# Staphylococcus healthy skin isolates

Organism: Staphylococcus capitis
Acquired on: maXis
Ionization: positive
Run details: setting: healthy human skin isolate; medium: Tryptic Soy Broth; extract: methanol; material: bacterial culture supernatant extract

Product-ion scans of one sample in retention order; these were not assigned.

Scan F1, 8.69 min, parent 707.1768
strong (>30%): 707.1685
medium (5-30%): 283.0467 287.0148 355.0684 356.0617 357.0786 371.1099 373.1008 374.1010 432.9756 445.1253 448.1262 449.1211 704.2332

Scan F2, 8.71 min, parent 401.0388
strong (>30%): 162.9034 184.8827 190.8967 191.9002 208.9114 233.1357 251.1299 299.1675 399.2224

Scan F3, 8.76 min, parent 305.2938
strong (>30%): 80.9504 203.0542 250.8929 287.0712

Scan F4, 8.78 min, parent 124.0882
strong (>30%): 124.0876
weak (<5%): 81.5177

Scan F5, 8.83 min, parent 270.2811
strong (>30%): 270.2816
medium (5-30%): 269.1207 269.2775 270.2452
weak (<5%): 270.1876

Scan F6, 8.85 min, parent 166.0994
strong (>30%): 166.0997
medium (5-30%): 109.9646 124.0801 148.0834

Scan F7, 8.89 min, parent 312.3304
strong (>30%): 312.3325
medium (5-30%): 135.1074 169.0481 233.1589 236.1353 270.2811

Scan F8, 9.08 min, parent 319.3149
strong (>30%): 238.0518 283.9482 317.1242

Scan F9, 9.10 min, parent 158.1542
strong (>30%): 158.1522
medium (5-30%): 102.0952

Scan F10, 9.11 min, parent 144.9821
strong (>30%): 121.9710 144.9803
medium (5-30%): 123.9637

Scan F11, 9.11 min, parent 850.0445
strong (>30%): 695.9918 807.9956 809.0139 850.0553
medium (5-30%): 137.1363 166.1291 186.0945 241.9552 317.9597 319.9351 379.3281 675.9820 685.4415 810.0100

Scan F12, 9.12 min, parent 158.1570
strong (>30%): 158.1550
medium (5-30%): 90.0605 102.0930 133.9735

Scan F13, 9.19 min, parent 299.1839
strong (>30%): 299.1844
medium (5-30%): 93.0726 114.0908 144.1472 202.1316 297.1419

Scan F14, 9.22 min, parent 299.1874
strong (>30%): 299.1833
medium (5-30%): 115.0787 151.1483 177.1337 223.9855 255.1832 281.2452 297.0936

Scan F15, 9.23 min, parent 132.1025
strong (>30%): 86.0984 121.9552 121.9707

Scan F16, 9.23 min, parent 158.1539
strong (>30%): 158.1538
medium (5-30%): 102.0884

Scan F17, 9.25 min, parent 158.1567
strong (>30%): 99.0793 115.9656 122.0483 141.0750

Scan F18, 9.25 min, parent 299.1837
strong (>30%): 299.1861
medium (5-30%): 195.1389 253.2059 261.7943

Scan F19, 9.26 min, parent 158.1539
strong (>30%): 158.1518
medium (5-30%): 102.0965

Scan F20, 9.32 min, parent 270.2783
strong (>30%): 105.0717 125.1378 211.1414 212.1626 234.2010

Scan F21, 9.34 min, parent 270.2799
strong (>30%): 270.2830
medium (5-30%): 172.0030 211.1431

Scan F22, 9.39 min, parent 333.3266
strong (>30%): 333.3260
medium (5-30%): 80.9509 197.0962 304.3166 314.9687

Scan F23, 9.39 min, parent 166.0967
strong (>30%): 166.0991
medium (5-30%): 165.0946 166.0722 166.3300 166.3632

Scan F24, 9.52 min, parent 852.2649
strong (>30%): 299.0528 355.0662 356.0619 371.0980 807.9904 809.0202
medium (5-30%): 87.0481 227.8909 285.0146 357.0626 359.0349 373.1013 446.1318 519.1275

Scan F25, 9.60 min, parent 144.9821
strong (>30%): 88.0772 121.9640 122.9752 144.9802
medium (5-30%): 102.0695 114.9551

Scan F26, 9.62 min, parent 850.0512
strong (>30%): 807.9981
medium (5-30%): 167.9403 228.9144 245.9402 340.9476 354.2643 355.0694 355.9616 635.9257 675.9341 675.9911 728.3224 808.9987 850.0583

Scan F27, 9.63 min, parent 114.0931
strong (>30%): 114.0930
medium (5-30%): 114.0027 114.0362 114.0578

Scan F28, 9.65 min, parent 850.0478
strong (>30%): 807.9982 850.0474
medium (5-30%): 166.1232 236.9661 321.1983 321.9988 361.0232 371.1038 564.9023 585.0060 696.0075 808.9443 809.0120 847.5894

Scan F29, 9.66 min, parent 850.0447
strong (>30%): 808.0062
medium (5-30%): 224.1599 247.0031 297.0878 299.9257 321.9312 339.9061 350.9659 361.0258 411.8798 584.9730 808.9893 847.5888 850.0340

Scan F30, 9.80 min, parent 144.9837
strong (>30%): 121.9643 144.9862
medium (5-30%): 117.9440

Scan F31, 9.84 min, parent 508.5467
strong (>30%): 508.5490
medium (5-30%): 82.9890 103.1142 115.0732 211.1532 256.2626 267.1535 284.2970 311.1170 327.3398 405.2999 445.7852
weak (<5%): 447.1287 483.0261

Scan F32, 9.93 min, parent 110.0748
strong (>30%): 110.0717
medium (5-30%): 109.0831

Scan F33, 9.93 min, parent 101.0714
strong (>30%): 101.0692
medium (5-30%): 100.1181 101.0369
weak (<5%): 100.7483

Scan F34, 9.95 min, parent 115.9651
strong (>30%): 115.9649
weak (<5%): 90.9483 92.9398 110.9596

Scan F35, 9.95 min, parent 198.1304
strong (>30%): 115.9324 126.9756 148.9733 149.9625 157.9447 175.0005 176.9648 179.0855 198.1314
medium (5-30%): 156.9003 192.9153

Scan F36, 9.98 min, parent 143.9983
strong (>30%): 114.9601 117.9794 121.9665 132.9667 133.9656
medium (5-30%): 90.9493 97.0020 108.9536 112.9542 116.9737 126.9730 131.9761 136.9940 141.9865

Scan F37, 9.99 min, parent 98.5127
strong (>30%): 87.0062 89.9426 90.9423
